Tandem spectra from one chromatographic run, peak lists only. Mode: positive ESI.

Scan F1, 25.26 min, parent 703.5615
184.1294: 2%
247.0909: 2%
317.2230: 4%
319.2188: 23%
335.2162: 100%
336.2596: 2%
407.3108: 8%
425.4398: 2%
533.4596: 4%
551.4855: 9%
563.4678: 28%
573.6788: 1%
574.4993: 4%
575.4531: 4%
577.4597: 1%
585.4520: 3%
589.4703: 2%
591.5661: 4%
603.5048: 15%
604.5428: 3%
614.4552: 11%
615.5285: 12%
632.4811: 27%
684.7714: 2%
685.6037: 79%
686.5927: 11%

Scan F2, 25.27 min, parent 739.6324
184.0003: 3%
257.2201: 4%
322.1740: 3%
361.2156: 6%
391.3279: 3%
401.2379: 4%
439.3439: 3%
451.1701: 7%
465.9279: 6%
468.3508: 3%
481.6746: 3%
499.4869: 4%
501.4193: 3%
572.7836: 6%
593.6990: 4%
609.4304: 3%
624.9554: 3%
628.6246: 3%
641.5608: 5%
647.4490: 3%
651.7484: 3%
652.7791: 3%
657.6792: 4%
662.6715: 3%
671.5934: 4%
679.6063: 9%
680.6309: 9%
681.6807: 5%
683.6749: 5%
703.9334: 10%
704.6179: 17%
710.8616: 5%
721.6498: 100%
722.5403: 31%
723.3353: 3%
725.5857: 4%

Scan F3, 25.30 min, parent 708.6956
189.2321: 1%
208.1222: 1%
309.2426: 2%
341.2161: 3%
409.3436: 1%
435.6769: 1%
437.3309: 2%
449.4642: 2%
452.3022: 1%
521.3558: 1%
536.6498: 1%
562.8233: 1%
576.5375: 3%
592.0931: 1%
611.8112: 2%
619.6685: 1%
631.2601: 1%
632.5887: 68%
635.7468: 1%
647.6873: 2%
650.6730: 100%
652.1915: 10%
653.1097: 1%
655.0814: 1%
663.6499: 5%
683.8498: 1%
690.5818: 5%
691.6605: 5%

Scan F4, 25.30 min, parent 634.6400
95.0852: 1%
109.1011: 1%
121.1010: 1%
135.1169: 1%
252.2686: 10%
253.2719: 13%
254.2755: 4%
264.2685: 74%
265.2718: 100%
266.2741: 28%
282.2788: 16%
283.2823: 23%
284.2846: 7%
368.3882: 6%
369.3915: 3%
370.3938: 2%
616.6364: 11%
634.6402: 5%

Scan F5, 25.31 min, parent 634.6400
264.3159: 31%
265.3119: 43%
266.3228: 20%
282.3085: 3%
283.3207: 4%
369.4495: 3%
603.7532: 2%
604.7009: 13%
614.7590: 2%
615.9686: 15%
616.7299: 100%

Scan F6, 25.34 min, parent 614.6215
247.1800: 2%
264.2586: 100%
265.1632: 2%
368.4135: 7%
392.3997: 2%

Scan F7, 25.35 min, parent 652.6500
149.1450: 3%
238.8518: 3%
261.7295: 3%
264.2661: 8%
265.2716: 8%
266.2769: 3%
268.2993: 34%
280.2990: 9%
282.2806: 4%
282.3163: 14%
284.2958: 6%
298.3112: 16%
354.3713: 7%
384.3846: 4%
396.7428: 3%
436.7267: 3%
440.7169: 3%
440.8557: 3%
533.6125: 3%
579.3371: 3%
616.6395: 4%
634.6488: 100%

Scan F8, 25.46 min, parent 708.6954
323.2945: 28%
341.2733: 100%
369.3152: 8%
413.3190: 25%
416.3708: 8%
431.3932: 9%
433.3096: 4%
438.4706: 80%
439.4857: 15%
452.4417: 10%
520.6734: 4%
523.6746: 3%
557.5546: 3%
563.6129: 5%
581.5437: 4%
608.7390: 5%
610.5099: 4%
621.7513: 5%
623.4319: 5%
624.4238: 5%
626.1391: 5%
632.7319: 17%
645.6536: 4%
646.5812: 4%
648.6967: 6%
649.3193: 4%
650.7408: 33%
651.6201: 5%
660.6630: 4%
663.4430: 4%
672.7341: 8%
673.6134: 18%
690.0409: 6%
690.7693: 34%
691.6107: 30%
692.5167: 4%

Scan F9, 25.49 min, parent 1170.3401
312.2314: 32%
547.4670: 12%
615.4021: 16%
617.4793: 12%
683.5914: 19%
741.2831: 10%
779.1763: 28%
782.5090: 83%
789.3658: 14%
823.9106: 24%
850.7637: 48%
889.7524: 13%
893.0171: 30%
915.7476: 23%
930.7062: 39%
931.6292: 23%
974.8372: 27%
983.6469: 21%
1002.6174: 79%
1009.3635: 32%
1038.8376: 43%
1107.6958: 25%
1111.4447: 46%
1115.1274: 47%
1126.1555: 26%
1135.0900: 44%
1137.8463: 53%
1152.8418: 21%
1154.5620: 100%

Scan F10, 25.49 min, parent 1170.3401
345.3216: 9%
583.3647: 23%
739.6976: 14%
751.6166: 28%
807.1125: 45%
807.8699: 7%
835.6927: 35%
850.7529: 18%
854.1000: 9%
954.3471: 46%
970.8794: 13%
1005.1716: 29%
1037.1533: 7%
1040.0206: 32%
1054.8470: 31%
1058.7712: 18%
1070.5325: 13%
1071.7814: 18%
1085.9286: 14%
1088.6865: 24%
1094.0739: 17%
1109.2240: 21%
1112.1858: 100%
1119.6617: 8%
1121.0293: 28%
1134.8535: 8%
1151.8148: 60%
1153.0275: 63%

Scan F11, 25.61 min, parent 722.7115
287.1660: 5%
295.2773: 6%
351.2255: 7%
353.3039: 9%
397.3568: 34%
398.2760: 18%
423.3745: 10%
449.2393: 5%
451.3942: 9%
455.3792: 7%
491.4961: 5%
507.5646: 5%
522.3983: 6%
548.2963: 6%
580.0994: 7%
596.4659: 18%
598.5737: 67%
599.6348: 24%
607.3444: 9%
609.5070: 5%
637.8624: 29%
640.4106: 7%
646.7671: 57%
655.5129: 8%
660.4098: 14%
662.6169: 17%
663.9587: 20%
664.6580: 100%
665.4136: 7%
686.4683: 5%
687.6969: 20%
694.9005: 6%
704.1124: 16%
704.7701: 63%
705.6147: 69%
708.3909: 5%

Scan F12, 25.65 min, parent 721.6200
184.2228: 3%
295.2564: 2%
397.3449: 31%
399.2213: 3%
417.3870: 2%
464.6917: 3%
503.5419: 3%
579.3771: 3%
581.6504: 2%
587.5027: 3%
595.3715: 23%
597.5596: 35%
598.8171: 7%
601.6059: 3%
607.2159: 4%
618.7213: 3%
623.6511: 3%
633.8163: 2%
634.4745: 4%
636.3865: 8%
637.0465: 5%
639.2094: 6%
640.1098: 2%
659.4934: 4%
661.3567: 16%
663.5729: 17%
664.3818: 4%
675.7428: 3%
676.7456: 3%
677.5744: 2%
686.6078: 3%
702.7702: 6%
703.7075: 25%
704.6410: 7%
705.7026: 3%
721.6245: 100%

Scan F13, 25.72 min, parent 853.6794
105.8796: 5%
128.9554: 6%
135.8447: 5%
136.1183: 8%
146.9814: 10%
184.0731: 100%
185.0765: 11%
253.8388: 5%
264.2632: 7%
281.1491: 6%
322.7854: 6%
369.6953: 5%
430.2896: 6%
446.0201: 6%
465.8390: 9%
507.8341: 6%
541.8383: 7%
551.1478: 7%
627.7808: 5%
663.1533: 6%
670.6263: 14%
706.3153: 6%
794.6083: 16%
795.7357: 7%

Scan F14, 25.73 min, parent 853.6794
184.0305: 7%
388.1373: 3%
389.3311: 3%
515.8998: 2%
532.4265: 3%
552.1518: 4%
552.7605: 3%
557.5238: 4%
569.3820: 2%
571.4792: 4%
572.5336: 3%
573.7097: 3%
574.5161: 4%
577.4042: 3%
579.9230: 3%
580.6133: 5%
595.5225: 4%
596.3589: 6%
597.4804: 18%
598.5269: 3%
599.6581: 7%
670.7084: 6%
686.3728: 6%
689.3326: 2%
767.8247: 6%
768.7000: 17%
771.5202: 6%
785.5325: 4%
793.6376: 28%
794.6298: 100%
795.7003: 30%
797.7393: 3%
817.7400: 11%
818.7520: 4%
835.6385: 27%
836.7355: 32%

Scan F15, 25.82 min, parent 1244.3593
516.3588: 9%
893.6006: 22%
932.1331: 60%
975.1503: 8%
1041.5165: 12%
1043.8851: 19%
1100.2140: 17%
1102.2224: 27%
1122.5869: 24%
1129.8832: 25%
1131.2722: 14%
1183.9302: 34%
1185.9069: 25%
1226.5638: 100%

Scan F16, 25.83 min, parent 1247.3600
530.4344: 19%
613.3502: 18%
755.7460: 17%
885.6379: 18%
911.7112: 6%
913.8568: 18%
920.8395: 17%
990.6722: 18%
1006.0042: 41%
1107.4293: 13%
1119.0653: 5%
1131.5171: 10%
1134.2518: 17%
1165.9000: 9%
1176.1715: 6%
1180.1001: 40%
1185.2635: 29%
1187.9009: 6%
1188.9388: 20%
1192.0144: 8%
1203.1523: 23%
1213.7499: 12%
1229.7357: 100%

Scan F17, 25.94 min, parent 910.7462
275.1230: 1%
277.2475: 1%
337.2299: 1%
339.2332: 1%
586.3680: 1%
589.5514: 1%
593.3688: 1%
595.4233: 1%
597.4581: 3%
599.4934: 52%
601.5099: 69%
603.5569: 1%
611.4938: 4%
613.4504: 4%
615.5502: 3%
623.5771: 2%
625.5999: 1%
627.5616: 1%
729.6875: 1%
825.5415: 1%
847.6574: 1%
849.8510: 1%
850.7519: 1%
851.8408: 1%
852.6624: 2%
863.7261: 1%
875.6455: 8%
891.9346: 1%
893.6743: 74%
910.7349: 100%

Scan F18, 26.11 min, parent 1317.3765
393.2280: 23%
628.1822: 23%
753.8480: 16%
848.9323: 17%
858.7668: 21%
885.8725: 15%
897.8040: 18%
947.9384: 21%
954.4530: 16%
1009.6238: 19%
1016.6691: 16%
1021.9536: 20%
1081.2781: 18%
1100.9408: 18%
1135.9290: 25%
1136.9501: 28%
1137.8409: 24%
1156.1602: 21%
1178.6860: 20%
1186.8937: 20%
1204.3669: 24%
1221.7852: 15%
1231.3048: 18%
1232.7374: 48%
1233.6323: 33%
1236.0619: 18%
1256.2388: 25%
1257.8513: 15%
1260.1625: 40%
1261.0356: 60%
1273.8918: 68%
1279.2360: 18%
1281.8910: 25%
1286.2208: 27%
1299.9283: 100%
1300.9664: 69%

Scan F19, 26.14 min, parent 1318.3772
955.9596: 22%
1026.9951: 27%
1055.5411: 15%
1059.9047: 28%
1085.7948: 9%
1260.6760: 41%
1270.4534: 12%
1276.3727: 100%
1284.1136: 45%
1302.3357: 64%
1303.6486: 55%

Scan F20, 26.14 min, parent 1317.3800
343.3126: 14%
511.2227: 19%
573.5295: 19%
640.2538: 9%
718.8771: 26%
742.3176: 13%
805.2901: 24%
837.9693: 22%
854.7159: 11%
872.9214: 18%
884.7128: 14%
937.9901: 43%
1033.0582: 27%
1052.4720: 9%
1060.9846: 14%
1063.1495: 29%
1096.7120: 23%
1114.0829: 15%
1136.4336: 34%
1145.8159: 10%
1153.2496: 10%
1156.6010: 32%
1173.1210: 26%
1175.2878: 54%
1214.3179: 25%
1227.0542: 18%
1232.0413: 50%
1232.8320: 100%
1234.7230: 31%
1257.2849: 64%
1259.2655: 18%
1276.0845: 26%
1281.0138: 29%
1298.2472: 31%
1299.0947: 29%
1303.0551: 21%

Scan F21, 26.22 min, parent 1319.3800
719.4944: 31%
805.7888: 41%
810.8658: 31%
843.7775: 16%
948.8784: 22%
971.9109: 46%
985.0795: 28%
1029.2958: 22%
1069.9022: 49%
1113.3507: 8%
1118.7247: 11%
1122.8738: 19%
1129.0627: 13%
1202.6786: 51%
1221.4740: 28%
1224.0063: 47%
1234.0524: 10%
1234.8047: 41%
1237.0276: 11%
1254.7467: 29%
1257.3108: 14%
1259.0952: 66%
1260.0558: 12%
1264.8063: 10%
1276.2526: 40%
1280.8156: 19%
1283.9705: 41%
1301.2096: 100%
1302.2360: 27%

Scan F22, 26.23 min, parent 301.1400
100.0605: 16%
116.9468: 5%
129.0433: 10%
170.1268: 7%
172.1328: 7%
173.1133: 21%
181.1140: 21%
189.0157: 17%
191.0339: 6%
197.0916: 45%
201.0026: 14%
216.1661: 18%
219.1724: 21%
231.2361: 14%
240.2391: 88%
241.1488: 58%
243.0949: 14%
245.0764: 100%
255.2020: 69%
259.0628: 52%
265.1561: 10%
269.0021: 8%
273.2628: 54%
282.2308: 59%
283.2990: 97%
285.0707: 9%

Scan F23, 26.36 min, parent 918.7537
269.2191: 2%
285.1484: 2%
287.2016: 3%
317.1944: 14%
318.1838: 9%
319.2494: 2%
337.2585: 8%
338.3138: 4%
571.5407: 2%
573.5209: 8%
574.5125: 9%
596.5126: 3%
597.5117: 38%
598.5101: 58%
599.5310: 24%
600.5282: 35%
602.5499: 3%
619.5176: 2%
620.5391: 3%
621.4863: 13%
622.5093: 21%
623.5134: 16%
624.5240: 28%
625.5494: 5%
626.5346: 4%
635.5118: 3%
636.5120: 7%
637.5384: 6%
638.4811: 6%
639.5725: 2%
648.5878: 2%
884.7399: 8%
901.7804: 14%
902.7421: 100%
903.3652: 3%
918.7468: 80%

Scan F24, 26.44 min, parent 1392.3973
711.7903: 15%
1012.9276: 42%
1045.0488: 51%
1089.9686: 19%
1167.0249: 32%
1243.7029: 17%
1297.1672: 9%
1301.1202: 75%
1328.2764: 100%
1330.4989: 14%
1335.4530: 12%
1342.4922: 21%
1348.6090: 37%
1358.1365: 41%
1374.3236: 51%
1374.9753: 73%
1375.6946: 14%
1376.3704: 18%

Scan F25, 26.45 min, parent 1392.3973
516.0023: 75%
569.4561: 61%
684.8344: 18%
764.6409: 30%
769.5365: 24%
778.6278: 44%
834.6973: 23%
880.4396: 50%
899.7319: 59%
930.7516: 30%
986.1823: 42%
1044.0405: 57%
1113.0142: 33%
1124.1013: 22%
1130.1046: 33%
1168.0228: 16%
1170.5045: 14%
1184.0157: 15%
1215.1472: 39%
1215.7802: 28%
1286.1934: 15%
1297.0416: 41%
1307.0320: 74%
1315.2751: 20%
1318.2180: 65%
1327.2938: 19%
1327.9565: 60%
1344.4510: 44%
1351.3813: 28%
1351.9822: 43%
1357.3929: 13%
1363.9431: 41%
1373.6779: 13%
1374.6969: 100%
1375.4628: 70%
1378.1190: 32%

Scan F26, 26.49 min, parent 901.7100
597.5731: 2%
598.5707: 3%
599.5598: 2%
600.5708: 3%
617.5391: 2%
618.5920: 3%
619.5773: 25%
620.5751: 57%
621.5787: 31%
622.5429: 45%
623.5330: 9%
901.7013: 100%

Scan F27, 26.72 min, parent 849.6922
547.4593: 5%
567.4561: 1%
569.4495: 48%
570.4308: 3%
573.4731: 1%
595.4449: 6%
599.4931: 3%
621.4728: 33%
622.4788: 2%
623.5189: 1%
849.7016: 100%

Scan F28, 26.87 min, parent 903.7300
93.0695: 1%
95.0852: 3%
107.0853: 1%
109.1010: 2%
121.1011: 2%
123.1168: 2%
133.1014: 1%
135.1168: 2%
263.2369: 3%
264.2403: 2%
303.2296: 2%
304.2329: 1%
597.4878: 3%
598.4915: 7%
599.5029: 14%
600.5070: 31%
601.5123: 10%
602.5220: 8%
603.5251: 2%
619.4698: 4%
620.4735: 10%
621.4840: 20%
622.4886: 43%
623.4944: 15%
624.5046: 10%
625.5085: 3%
902.1854: 1%
903.7321: 100%

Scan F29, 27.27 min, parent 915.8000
265.2740: 10%
355.3262: 8%
365.2974: 9%
404.7726: 12%
499.4704: 8%
559.4045: 13%
575.7396: 13%
586.6924: 35%
587.8177: 15%
589.6208: 14%
601.5209: 8%
611.5067: 19%
612.7188: 24%
613.5946: 12%
616.8105: 9%
621.7749: 17%
623.5015: 11%
633.5891: 34%
634.6812: 11%
635.5983: 69%
637.6558: 16%
645.6160: 70%
646.6504: 22%
647.5175: 32%
653.8203: 11%
659.5618: 47%
660.5581: 16%
673.6647: 14%
679.4705: 11%
813.6378: 10%
845.8782: 7%
856.1118: 13%
880.7164: 10%
894.0068: 13%
898.0112: 100%
898.8705: 47%

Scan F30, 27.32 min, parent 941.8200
347.2676: 15%
383.2524: 15%
573.5990: 31%
575.5670: 28%
576.6331: 60%
597.5387: 14%
601.5992: 29%
609.8656: 39%
611.7446: 70%
612.5886: 35%
623.6321: 66%
625.7393: 100%
626.5649: 20%
636.5745: 14%
637.5564: 46%
642.8160: 20%
645.5184: 20%
646.7474: 17%
659.7192: 40%
660.7411: 32%
661.6140: 100%
662.7152: 22%
671.6309: 75%
672.8210: 21%
673.7748: 26%
684.7787: 23%
686.0482: 28%
687.6772: 19%
780.0557: 14%
844.9305: 14%
879.9330: 15%
881.8615: 38%
882.7986: 29%
883.9377: 19%
924.0677: 29%
924.9781: 36%

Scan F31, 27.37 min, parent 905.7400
597.5887: 2%
598.5953: 4%
599.6152: 2%
600.6035: 2%
601.6555: 2%
602.6443: 4%
620.7963: 2%
621.6375: 16%
622.6068: 36%
623.6022: 27%
624.5839: 44%
625.5676: 13%
626.5809: 10%
627.6727: 2%
647.5920: 2%
648.6149: 5%
649.6274: 2%
905.7343: 100%

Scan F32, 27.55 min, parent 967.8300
380.4482: 11%
514.6986: 8%
561.8901: 12%
577.5217: 21%
587.8060: 8%
589.6222: 70%
599.6584: 41%
601.6291: 16%
604.6766: 9%
605.5992: 8%
625.6633: 30%
627.4610: 10%
637.5152: 18%
639.5559: 21%
640.6786: 13%
644.9163: 15%
647.5798: 8%
648.4169: 9%
651.6304: 9%
669.6949: 8%
673.7412: 9%
684.3400: 11%
685.6005: 47%
687.6080: 40%
688.6625: 27%
697.6495: 13%
701.5849: 14%
827.8930: 11%
899.9315: 12%
907.8305: 100%
908.8600: 11%
909.9677: 32%
922.1120: 8%
925.7503: 9%
949.7921: 78%
951.1518: 38%

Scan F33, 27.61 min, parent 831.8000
95.0851: 4%
97.1010: 2%
109.1009: 2%
121.1012: 1%
136.1202: 1%
225.2214: 6%
226.2243: 3%
272.2953: 4%
273.2999: 4%
274.3050: 1%
300.2625: 2%
342.2393: 1%
451.3533: 1%
523.4727: 11%
524.4747: 38%
525.4775: 38%
570.5469: 23%
571.5501: 78%
572.5528: 100%

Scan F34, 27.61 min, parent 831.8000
523.4964: 12%
524.4746: 35%
525.4636: 35%
549.4897: 1%
570.5652: 26%
571.5864: 89%
572.5369: 100%
575.5318: 1%
814.7714: 11%

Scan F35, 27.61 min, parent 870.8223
245.0313: 6%
326.6886: 8%
417.3401: 5%
430.5105: 7%
465.5089: 7%
479.3806: 6%
523.4568: 5%
526.6735: 14%
543.6008: 7%
562.6968: 14%
564.6686: 11%
571.5958: 14%
573.5206: 30%
575.5095: 31%
577.6559: 6%
588.7216: 29%
590.6755: 8%
597.5724: 35%
599.6515: 54%
600.6503: 79%
601.5344: 7%
602.6130: 16%
606.7103: 7%
613.6968: 7%
614.6649: 15%
628.5142: 7%
630.9690: 6%
677.4259: 5%
702.8304: 8%
757.9749: 7%
772.9680: 8%
785.7241: 9%
812.8383: 5%
835.8514: 8%
852.9897: 55%
853.8399: 100%

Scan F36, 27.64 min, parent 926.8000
203.0763: 1%
269.1776: 3%
270.2143: 2%
287.1750: 6%
288.1521: 6%
337.3242: 1%
338.2574: 1%
339.2467: 2%
340.2679: 1%
341.2292: 2%
342.3417: 3%
577.5062: 2%
578.4778: 6%
579.4659: 4%
601.4941: 2%
602.5202: 3%
603.5421: 30%
604.5232: 79%
605.5134: 62%
606.5238: 3%
607.5178: 3%
623.4675: 5%
624.4723: 16%
625.5076: 17%
626.5022: 10%
627.5082: 18%
628.5137: 13%
629.4990: 14%
631.6227: 1%
652.5259: 4%
653.5128: 5%
825.7758: 1%
891.7314: 10%
908.8976: 24%
909.7780: 100%
910.4341: 1%

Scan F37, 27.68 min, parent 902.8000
339.3858: 1%
340.3395: 2%
601.6410: 29%
602.6270: 94%
603.5990: 100%
604.6119: 36%
605.5993: 36%
867.0131: 2%
867.8547: 10%
884.8905: 12%
885.8804: 81%

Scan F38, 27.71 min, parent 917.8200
230.1865: 6%
537.3881: 16%
575.7092: 10%
577.5477: 38%
583.5353: 6%
591.6297: 11%
598.5787: 8%
599.6425: 12%
602.6591: 9%
603.5646: 11%
612.9216: 8%
614.7117: 12%
616.6829: 54%
620.5010: 33%
621.5939: 25%
629.8818: 16%
635.7183: 74%
637.7034: 4%
638.6142: 19%
647.6409: 43%
655.5533: 5%
661.6643: 27%
700.8306: 4%
767.5612: 20%
800.7922: 15%
837.6361: 4%
857.9308: 26%
899.9616: 100%
901.0693: 23%

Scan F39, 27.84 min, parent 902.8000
576.5657: 1%
577.5444: 4%
578.6257: 5%
579.6486: 4%
599.5746: 5%
600.5673: 16%
601.5879: 25%
602.5877: 36%
603.5775: 46%
604.5680: 31%
605.5640: 33%
606.5745: 5%
607.5826: 4%
627.5583: 1%
628.6024: 5%
629.5980: 6%
866.9633: 1%
867.8456: 11%
884.9093: 8%
885.8397: 100%

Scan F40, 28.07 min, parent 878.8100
577.5845: 35%
578.5934: 100%
579.5470: 97%
580.4695: 1%
603.5831: 15%
604.5909: 55%
605.5650: 61%
843.8641: 1%
860.8424: 3%
861.8226: 24%

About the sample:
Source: Homo sapiens
Acquired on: LTQ Velos ETD
Study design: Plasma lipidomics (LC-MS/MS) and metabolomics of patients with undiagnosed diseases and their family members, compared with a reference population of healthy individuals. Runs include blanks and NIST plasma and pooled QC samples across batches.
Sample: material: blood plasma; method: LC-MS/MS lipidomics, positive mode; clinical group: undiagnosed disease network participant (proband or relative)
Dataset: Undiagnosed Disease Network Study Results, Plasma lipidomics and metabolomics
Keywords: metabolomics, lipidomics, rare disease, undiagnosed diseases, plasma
